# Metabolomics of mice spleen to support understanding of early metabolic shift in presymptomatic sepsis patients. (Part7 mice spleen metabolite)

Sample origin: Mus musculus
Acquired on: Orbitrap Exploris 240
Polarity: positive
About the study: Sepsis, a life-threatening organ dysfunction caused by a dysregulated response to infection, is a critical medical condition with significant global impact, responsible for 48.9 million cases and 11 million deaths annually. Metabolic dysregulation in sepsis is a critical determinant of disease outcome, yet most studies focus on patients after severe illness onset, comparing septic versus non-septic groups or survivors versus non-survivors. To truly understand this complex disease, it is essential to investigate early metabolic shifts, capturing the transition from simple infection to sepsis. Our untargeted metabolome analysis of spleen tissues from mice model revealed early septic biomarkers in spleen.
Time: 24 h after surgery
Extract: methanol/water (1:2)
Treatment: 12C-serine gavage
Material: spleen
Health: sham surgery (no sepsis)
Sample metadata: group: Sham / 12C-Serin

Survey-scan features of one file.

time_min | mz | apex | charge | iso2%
5.43 | 267.134 | 4.6e6 | 1 | -
5.44 | 467.741 | 5.1e6 | 2 | -
5.45 | 164.074 | 2.4e7 | 1 | 4
5.45 | 147.047 | 6.9e6 | 1 | 4
5.46 | 252.109 | 6.3e7 | 1 | 1
5.46 | 281.113 | 1.2e7 | 1 | -
5.46 | 445.277 | 1.2e7 | 1 | 3
5.46 | 136.062 | 1.2e7 | 1 | -
5.51 | 288.192 | 3.7e6 | 1 | -
5.52 | 128.131 | 2.5e7 | 1 | -
5.53 | 174.136 | 8.5e7 | 1 | 1
5.53 | 265.079 | 2.9e7 | 1 | 1
5.53 | 274.212 | 2.8e7 | 1 | -
5.53 | 127.050 | 2.5e7 | 1 | -
5.53 | 243.097 | 5.8e6 | 1 | -
5.53 | 173.130 | 5.6e6 | - | -
5.53 | 127.125 | 5.6e6 | - | -
5.53 | 507.170 | 5.0e6 | 1 | -
5.54 | 221.095 | 9.5e6 | 1 | -
5.55 | 322.187 | 8.2e6 | 1 | -
5.56 | 233.150 | 1.5e7 | 1 | -
5.57 | 166.086 | 9.9e7 | 1 | -
5.57 | 120.081 | 5.6e7 | 1 | -
5.57 | 331.234 | 1.4e7 | 1 | -
5.59 | 249.127 | 2.7e7 | 1 | 4
5.59 | 969.307 | 6.9e6 | 1 | -
5.59 | 969.056 | 6.0e6 | 2 | -
5.61 | 775.647 | 1.7e7 | 1 | -
5.61 | 775.446 | 1.5e7 | 1 | -
5.61 | 775.847 | 1.2e7 | 1 | -
5.61 | 775.246 | 7.6e6 | 1 | -
5.61 | 776.048 | 7.1e6 | - | -
5.61 | 555.307 | 6.6e6 | 2 | -
5.62 | 487.324 | 3.2e7 | 1 | 4
5.62 | 288.192 | 6.7e6 | 1 | -
5.63 | 232.154 | 6.2e6 | 1 | -
5.64 | 302.219 | 9.4e6 | 1 | -
5.64 | 203.139 | 5.6e6 | 1 | -
5.64 | 243.183 | 4.2e6 | 2 | -
5.65 | 253.118 | 2.3e7 | 1 | -
5.65 | 785.647 | 4.2e6 | - | -
5.65 | 785.446 | 3.7e6 | - | -
5.65 | 785.848 | 3.5e6 | - | -
5.66 | 295.129 | 4.1e6 | 1 | -
5.67 | 281.150 | 8.7e6 | 1 | -
5.68 | 195.123 | 8.1e6 | 1 | -
5.69 | 219.134 | 2.6e7 | 1 | 1
5.69 | 758.240 | 5.9e6 | - | -
5.69 | 758.040 | 5.7e6 | 1 | -
5.69 | 758.441 | 4.8e6 | - | -
5.73 | 543.277 | 8.0e6 | 1 | 5
5.74 | 203.139 | 1.8e7 | 1 | -
5.74 | 246.145 | 7.7e6 | 1 | -
5.76 | 589.354 | 3.1e7 | 3 | -
5.76 | 799.859 | 8.1e6 | 1 | -
5.76 | 799.659 | 6.8e6 | 1 | -
5.76 | 800.060 | 6.0e6 | - | -
5.76 | 799.459 | 3.4e6 | 1 | -
5.77 | 540.801 | 7.7e6 | 2 | -
5.77 | 800.260 | 3.9e6 | - | -
5.78 | 279.134 | 9.8e6 | 1 | -
5.78 | 261.144 | 8.8e6 | 1 | -
5.79 | 260.160 | 1.4e7 | 1 | -
5.79 | 220.118 | 6.9e6 | 1 | -
5.79 | 243.134 | 4.1e6 | 1 | -
5.79 | 242.150 | 3.3e6 | 1 | -
5.80 | 237.123 | 4.8e7 | 1 | 1
5.80 | 120.081 | 4.4e6 | 1 | -
5.81 | 517.275 | 9.4e6 | 2 | -
5.81 | 249.127 | 4.8e6 | 1 | -
5.83 | 196.097 | 1.7e7 | 1 | -
5.83 | 618.365 | 6.1e6 | 3 | -
5.83 | 179.070 | 4.7e6 | 1 | -
5.84 | 613.033 | 6.0e6 | 3 | -
5.84 | 189.123 | 5.2e6 | 1 | -
5.85 | 431.219 | 3.6e6 | 2 | -
5.86 | 286.176 | 1.8e7 | 1 | 1
5.86 | 223.108 | 1.4e7 | 1 | -
5.87 | 203.139 | 1.2e8 | 1 | 1
5.87 | 405.271 | 1.8e7 | 1 | 3
5.87 | 132.102 | 1.6e7 | 1 | -
5.87 | 225.121 | 8.6e6 | 1 | -
5.87 | 427.253 | 5.0e6 | 1 | -
5.87 | 157.133 | 4.8e6 | 1 | -
5.89 | 233.149 | 2.2e7 | 1 | -
5.90 | 359.229 | 4.3e6 | 1 | -
5.90 | 424.699 | 3.1e6 | 2 | -
5.91 | 316.212 | 4.9e6 | 1 | -
5.91 | 792.249 | 4.5e6 | 1 | -
5.91 | 792.048 | 4.1e6 | 1 | -
5.91 | 660.376 | 3.7e6 | - | -
5.91 | 792.450 | 3.6e6 | - | -
5.92 | 308.197 | 2.5e7 | 1 | -
5.95 | 278.117 | 1.1e7 | 1 | 4
5.95 | 300.099 | 3.7e6 | - | -
5.96 | 231.170 | 2.9e7 | 1 | 1
5.96 | 288.192 | 4.7e6 | 1 | -
5.97 | 419.227 | 6.3e6 | 2 | -
5.98 | 243.134 | 1.4e7 | 1 | -
5.98 | 336.203 | 1.4e7 | 1 | -
5.99 | 643.360 | 2.6e7 | 2 | -
5.99 | 671.054 | 2.3e7 | 3 | -
5.99 | 429.242 | 1.6e7 | 3 | -
5.99 | 261.144 | 1.1e7 | 1 | -
5.99 | 503.793 | 3.7e6 | - | -
5.99 | 503.543 | 3.3e6 | 2 | -
6.00 | 203.139 | 2.6e7 | 1 | -
6.00 | 233.149 | 1.1e7 | 1 | -
6.00 | 86.096 | 8.2e6 | 1 | -
6.01 | 239.149 | 6.7e6 | 1 | -
6.02 | 247.129 | 2.2e7 | 1 | -
6.02 | 354.706 | 4.5e6 | 2 | -
6.02 | 267.134 | 3.9e6 | 1 | -
6.03 | 694.733 | 4.3e6 | 3 | -
6.03 | 439.224 | 4.1e6 | 2 | -
6.05 | 433.914 | 8.6e6 | 3 | -
6.05 | 274.176 | 6.4e6 | 1 | -
6.05 | 430.302 | 5.6e6 | 1 | -
6.06 | 235.111 | 3.2e7 | 1 | 4
6.06 | 650.368 | 1.2e7 | 2 | -
6.06 | 341.206 | 3.2e6 | 2 | -
6.07 | 253.118 | 2.3e7 | 1 | -
6.07 | 295.165 | 3.5e6 | 1 | -
6.08 | 469.277 | 2.1e7 | 1 | 4
6.09 | 280.129 | 1.2e7 | 1 | -
6.09 | 574.831 | 7.6e6 | 2 | -
6.10 | 372.190 | 3.3e6 | 2 | -
6.11 | 586.338 | 2.5e7 | 2 | -
6.11 | 332.218 | 2.0e7 | 1 | 2
6.11 | 274.213 | 1.5e7 | 1 | -
6.11 | 391.228 | 6.5e6 | 3 | -
6.11 | 630.862 | 5.4e6 | 2 | -
6.11 | 294.145 | 4.6e6 | 1 | -
6.11 | 420.911 | 3.5e6 | 3 | -
6.11 | 354.200 | 3.3e6 | - | -
6.13 | 263.142 | 1.2e7 | 1 | 4
6.13 | 678.346 | 6.4e6 | 1 | 9
6.14 | 146.118 | 2.3e7 | 1 | -
6.14 | 86.096 | 1.3e7 | - | -
6.14 | 203.139 | 4.4e6 | - | -
6.15 | 262.119 | 2.6e7 | 1 | -
6.15 | 245.092 | 7.4e6 | 1 | -
6.15 | 557.293 | 7.2e6 | 1 | -
6.15 | 581.838 | 4.6e6 | 2 | -
6.17 | 231.170 | 2.8e7 | 1 | 1
6.17 | 188.071 | 2.5e7 | 1 | -
6.17 | 229.155 | 1.8e7 | - | -
6.17 | 205.097 | 1.5e7 | 1 | -
6.17 | 352.187 | 7.8e6 | 1 | -
6.17 | 510.261 | 3.7e6 | 2 | -
6.18 | 302.219 | 2.2e7 | 1 | -
6.18 | 316.212 | 9.0e6 | 1 | -
6.18 | 575.768 | 7.3e6 | 2 | -
6.18 | 754.754 | 5.1e6 | 3 | -
6.18 | 247.165 | 5.0e6 | 1 | -
6.18 | 566.568 | 4.1e6 | 2 | -
6.18 | 566.317 | 3.8e6 | 2 | -
6.19 | 429.234 | 5.8e6 | 1 | -
6.20 | 267.134 | 4.0e7 | 1 | 1
6.20 | 237.123 | 2.8e7 | 1 | -
6.20 | 86.096 | 2.8e7 | 1 | -
6.20 | 540.249 | 6.0e6 | 2 | -
6.20 | 166.086 | 4.7e6 | - | -
6.20 | 289.116 | 3.5e6 | 1 | -
6.21 | 147.121 | 7.5e6 | - | -
6.21 | 155.154 | 5.5e6 | 1 | -
6.21 | 294.145 | 3.8e6 | 1 | -
6.22 | 569.312 | 4.1e7 | 2 | -
6.22 | 693.831 | 1.1e7 | 2 | -
6.22 | 462.890 | 8.4e6 | 3 | -
6.22 | 517.809 | 7.5e6 | 2 | -
6.22 | 379.877 | 3.3e6 | 3 | -
6.23 | 658.313 | 8.4e6 | 2 | -
6.23 | 439.211 | 4.8e6 | 3 | -
6.23 | 233.150 | 3.7e6 | 1 | -
6.23 | 534.290 | 3.3e6 | 3 | -
6.24 | 496.733 | 1.8e7 | 2 | -
6.24 | 396.706 | 4.1e6 | 2 | -
6.25 | 737.760 | 7.9e6 | 3 | -
6.26 | 614.797 | 1.9e7 | 2 | -
6.26 | 410.200 | 1.4e7 | 3 | -
6.26 | 217.155 | 9.1e6 | 1 | -
6.26 | 700.070 | 4.3e6 | 3 | -
6.26 | 295.129 | 3.2e6 | 1 | -
6.27 | 540.314 | 8.0e6 | 1 | -
6.27 | 604.830 | 3.8e6 | 2 | -
6.27 | 523.293 | 3.3e6 | 2 | -
6.29 | 281.113 | 8.8e6 | 1 | -
6.29 | 484.259 | 6.7e6 | 2 | -
6.29 | 263.139 | 3.3e6 | 1 | -
6.30 | 632.309 | 3.1e7 | 2 | -
6.30 | 293.150 | 7.8e6 | 1 | -
6.30 | 757.420 | 3.3e6 | 3 | -
6.31 | 500.584 | 3.5e7 | 3 | -
6.31 | 750.373 | 2.6e7 | 2 | -
6.32 | 302.207 | 7.6e6 | 1 | -
6.33 | 231.170 | 1.8e8 | 1 | 1
6.33 | 300.192 | 5.1e7 | 1 | 2
6.33 | 461.333 | 2.4e7 | 1 | -
6.33 | 368.229 | 1.8e7 | 1 | -
6.33 | 308.160 | 9.2e6 | 1 | -
6.33 | 217.155 | 7.9e6 | - | -
6.33 | 483.315 | 7.0e6 | 1 | -
6.33 | 253.152 | 6.8e6 | 1 | -
6.33 | 700.839 | 5.4e6 | 2 | -
6.33 | 743.910 | 5.4e6 | 2 | -
6.33 | 467.562 | 4.9e6 | 3 | -
6.34 | 659.614 | 2.4e7 | 1 | -
6.34 | 659.363 | 1.7e7 | 2 | -
6.34 | 660.115 | 9.3e6 | - | -
6.34 | 878.815 | 8.2e6 | 3 | -
6.34 | 322.174 | 4.9e6 | 1 | -
6.34 | 380.218 | 4.3e6 | 1 | -
6.34 | 72.081 | 3.4e6 | - | -
6.35 | 237.123 | 1.4e7 | 1 | -
6.35 | 681.372 | 4.9e6 | - | -
6.35 | 557.946 | 4.3e6 | 3 | -
6.35 | 681.121 | 3.2e6 | 2 | -
6.36 | 114.091 | 5.0e6 | 1 | -
6.37 | 414.872 | 4.8e6 | 3 | -
6.37 | 344.228 | 4.1e6 | 1 | -
6.37 | 621.805 | 3.8e6 | 2 | -
6.37 | 663.118 | 3.7e6 | 2 | -
6.38 | 265.155 | 9.9e6 | 1 | -
6.40 | 505.256 | 1.1e7 | 3 | -
6.40 | 576.320 | 5.9e6 | 2 | -
6.40 | 650.315 | 4.6e6 | 2 | -
6.40 | 757.381 | 4.3e6 | 2 | -
6.41 | 295.129 | 4.1e6 | 1 | -
6.42 | 180.102 | 9.4e7 | 1 | -
6.42 | 120.081 | 3.0e7 | 1 | -
6.42 | 720.889 | 1.4e7 | 2 | -
6.42 | 720.638 | 8.9e6 | 2 | -
6.42 | 711.873 | 7.5e6 | 2 | -
6.42 | 524.264 | 6.9e6 | 3 | -
6.42 | 785.892 | 4.6e6 | 2 | -
6.44 | 617.885 | 5.1e6 | 2 | -
6.45 | 512.300 | 1.5e8 | 3 | -
6.45 | 767.946 | 1.0e8 | 2 | -
6.45 | 295.165 | 1.3e7 | 1 | -
6.45 | 503.741 | 8.2e6 | 2 | -
6.45 | 85.328 | 4.5e6 | - | -
6.45 | 778.937 | 4.1e6 | 2 | -
6.45 | 85.384 | 3.9e6 | - | -
6.45 | 519.627 | 3.5e6 | 3 | -
6.45 | 876.955 | 3.4e6 | 2 | -
6.45 | 302.150 | 3.3e6 | - | -
6.46 | 472.276 | 5.8e6 | 1 | -
6.46 | 281.149 | 5.0e6 | - | -
6.47 | 795.109 | 1.1e7 | 3 | -
6.47 | 639.317 | 1.1e7 | 2 | -
6.48 | 276.134 | 6.5e7 | 1 | 2
6.48 | 551.261 | 2.5e7 | 1 | 7
6.48 | 259.108 | 1.6e7 | 1 | -
6.48 | 298.116 | 1.4e7 | 1 | -
6.48 | 245.186 | 6.9e6 | 1 | -
6.48 | 388.254 | 6.2e6 | 1 | -
6.48 | 567.290 | 3.6e6 | 3 | -
6.50 | 334.180 | 4.6e6 | 1 | -
6.50 | 573.817 | 4.1e6 | 2 | -
6.51 | 458.309 | 5.2e6 | 1 | -
6.52 | 646.034 | 3.5e6 | 3 | -
6.53 | 265.155 | 4.8e7 | 1 | -
6.53 | 287.137 | 4.1e6 | - | -
6.54 | 660.602 | 1.1e7 | 1 | -
6.54 | 660.351 | 8.3e6 | 2 | -
6.54 | 918.474 | 5.8e6 | 3 | -
6.54 | 771.169 | 5.5e6 | - | -
6.54 | 880.132 | 5.2e6 | 3 | -
6.54 | 770.918 | 4.8e6 | 2 | -
6.54 | 661.103 | 4.2e6 | - | -
6.54 | 297.127 | 4.1e6 | - | -
6.54 | 770.668 | 3.5e6 | 1 | -
6.55 | 689.358 | 1.8e7 | 2 | -
6.55 | 689.108 | 1.2e7 | 2 | -
6.56 | 263.142 | 1.8e7 | 1 | 4
6.57 | 516.972 | 1.8e7 | 3 | -
6.57 | 774.955 | 1.3e7 | 2 | -
6.58 | 251.139 | 3.8e7 | 1 | -
6.58 | 231.170 | 2.1e7 | 1 | -
6.58 | 304.166 | 7.7e6 | 1 | -
6.58 | 656.349 | 4.5e6 | 2 | -
6.58 | 273.121 | 3.8e6 | - | -
6.58 | 432.280 | 3.5e6 | 1 | -
6.59 | 243.170 | 1.0e7 | 1 | -
6.59 | 553.838 | 9.0e6 | 2 | -
6.59 | 703.899 | 8.9e6 | 2 | -
6.59 | 329.150 | 7.5e6 | 1 | -
6.59 | 469.602 | 4.4e6 | 3 | -
6.61 | 245.186 | 3.0e7 | 1 | -
6.61 | 346.234 | 9.8e6 | 1 | -
6.61 | 647.825 | 7.9e6 | 2 | -
6.61 | 368.216 | 5.2e6 | 1 | -
6.62 | 619.814 | 1.7e7 | 2 | -
6.62 | 373.281 | 1.4e7 | 1 | -
6.62 | 274.176 | 6.6e6 | 1 | -
6.62 | 418.208 | 5.7e6 | 1 | -
6.62 | 413.545 | 4.7e6 | 3 | -
6.62 | 440.191 | 3.3e6 | - | -
6.63 | 401.287 | 3.2e7 | 1 | 2
6.63 | 233.150 | 1.7e7 | 1 | -
6.63 | 255.132 | 4.4e6 | - | -
6.65 | 670.338 | 5.8e6 | 2 | -
6.66 | 663.330 | 5.3e7 | 2 | -
6.66 | 294.145 | 1.0e7 | 1 | -
6.66 | 316.127 | 5.3e6 | - | -
6.66 | 442.556 | 4.5e6 | 3 | -
6.66 | 328.223 | 4.3e6 | 1 | -
6.66 | 642.373 | 3.6e6 | 2 | -
6.66 | 674.321 | 3.5e6 | 2 | -
6.67 | 330.239 | 1.7e7 | 1 | -
6.67 | 604.985 | 1.3e7 | 3 | -
6.67 | 203.139 | 5.9e6 | - | -
6.67 | 352.221 | 5.2e6 | - | -
6.67 | 375.203 | 3.2e6 | 1 | -
6.68 | 238.099 | 2.6e7 | 1 | 32
6.68 | 718.115 | 1.0e7 | 2 | -
6.68 | 717.864 | 7.6e6 | 2 | -
6.68 | 689.358 | 6.3e6 | - | -
6.68 | 689.107 | 4.6e6 | 2 | -
6.68 | 956.816 | 3.6e6 | 3 | -
6.69 | 217.155 | 4.3e7 | 1 | -
6.69 | 219.113 | 2.6e7 | 1 | 11
6.69 | 202.086 | 2.0e7 | 1 | -
6.69 | 245.186 | 1.4e7 | 1 | -
6.69 | 813.930 | 1.1e7 | 2 | -
6.69 | 146.117 | 7.2e6 | - | -
6.69 | 813.679 | 6.1e6 | 2 | -
6.69 | 263.139 | 5.9e6 | 1 | -
6.69 | 430.244 | 3.9e6 | 1 | -
6.69 | 609.656 | 3.2e6 | 3 | -
6.70 | 297.127 | 9.1e6 | 1 | -
6.70 | 239.137 | 4.9e6 | 1 | -
6.71 | 788.910 | 3.8e6 | 2 | -
6.73 | 247.165 | 1.5e7 | 1 | -
6.73 | 269.147 | 3.6e6 | - | -
6.74 | 378.203 | 3.8e6 | 1 | -
6.75 | 261.144 | 5.1e6 | - | -
6.75 | 547.268 | 4.2e6 | 2 | -
6.77 | 279.170 | 9.0e6 | 1 | -
6.78 | 281.150 | 2.5e7 | 1 | 1
6.78 | 303.132 | 7.5e6 | 1 | -
6.81 | 277.156 | 5.3e6 | 1 | -
6.81 | 330.239 | 4.5e6 | 1 | -
6.83 | 318.181 | 5.5e6 | 1 | -
6.84 | 249.127 | 4.0e6 | 1 | -
6.85 | 279.170 | 7.6e7 | 1 | 1
6.85 | 756.148 | 1.8e7 | 2 | -
6.85 | 604.009 | 1.6e7 | 3 | -
6.85 | 755.897 | 1.2e7 | 2 | -
6.85 | 465.213 | 1.0e7 | 1 | 4
6.85 | 557.334 | 7.6e6 | 1 | -
6.85 | 301.152 | 7.6e6 | 1 | -
6.85 | 170.118 | 3.6e6 | 1 | -
6.87 | 580.277 | 1.1e7 | 1 | 7
6.87 | 602.259 | 3.9e6 | 1 | -
6.88 | 470.240 | 4.9e6 | 2 | -
6.89 | 773.907 | 5.9e6 | 2 | -
6.89 | 773.657 | 3.5e6 | 2 | -
6.90 | 159.065 | 5.6e6 | 1 | -
6.90 | 236.113 | 4.4e6 | - | -
6.91 | 309.181 | 3.6e6 | 1 | -
6.93 | 245.186 | 1.3e8 | 1 | 1
6.93 | 489.365 | 1.7e7 | 1 | -
6.93 | 267.168 | 1.3e7 | 1 | -
6.93 | 217.107 | 3.9e6 | - | -
6.93 | 313.155 | 3.9e6 | 1 | -
6.93 | 608.681 | 3.1e6 | 3 | -
6.94 | 865.635 | 6.5e6 | - | -
6.94 | 865.434 | 5.1e6 | 1 | -
6.94 | 865.835 | 5.0e6 | - | -
6.94 | 842.629 | 3.7e6 | - | -
6.94 | 318.181 | 3.6e6 | 1 | -
6.94 | 842.830 | 3.5e6 | - | -
6.95 | 343.165 | 5.3e6 | - | -
6.95 | 750.862 | 3.4e6 | 2 | -
6.95 | 842.429 | 3.1e6 | - | -
6.96 | 759.652 | 2.7e7 | 2 | -
6.96 | 759.401 | 1.8e7 | 2 | -
6.96 | 784.905 | 7.9e6 | 2 | -
6.96 | 607.923 | 4.9e6 | - | -
6.96 | 784.654 | 4.6e6 | 2 | -
6.96 | 608.124 | 3.7e6 | - | -
6.97 | 279.170 | 1.8e7 | 1 | -
6.97 | 794.378 | 9.6e6 | 2 | -
6.98 | 415.292 | 4.7e6 | 1 | -
6.98 | 536.337 | 4.3e6 | 2 | -
7.00 | 344.254 | 4.4e7 | 1 | 2
7.00 | 366.236 | 1.4e7 | 1 | -
7.00 | 687.502 | 6.5e6 | 1 | -
7.00 | 213.160 | 5.8e6 | 1 | -
7.00 | 802.664 | 3.5e6 | 2 | -
7.01 | 583.649 | 5.6e6 | 3 | -
7.03 | 693.348 | 1.1e7 | 2 | -
7.04 | 736.864 | 3.8e7 | 2 | -
7.04 | 823.936 | 1.4e7 | 2 | -
7.04 | 823.686 | 8.0e6 | 2 | -
7.04 | 491.579 | 5.0e6 | 3 | -
7.04 | 659.351 | 4.1e6 | - | -
7.04 | 277.158 | 3.7e6 | - | -
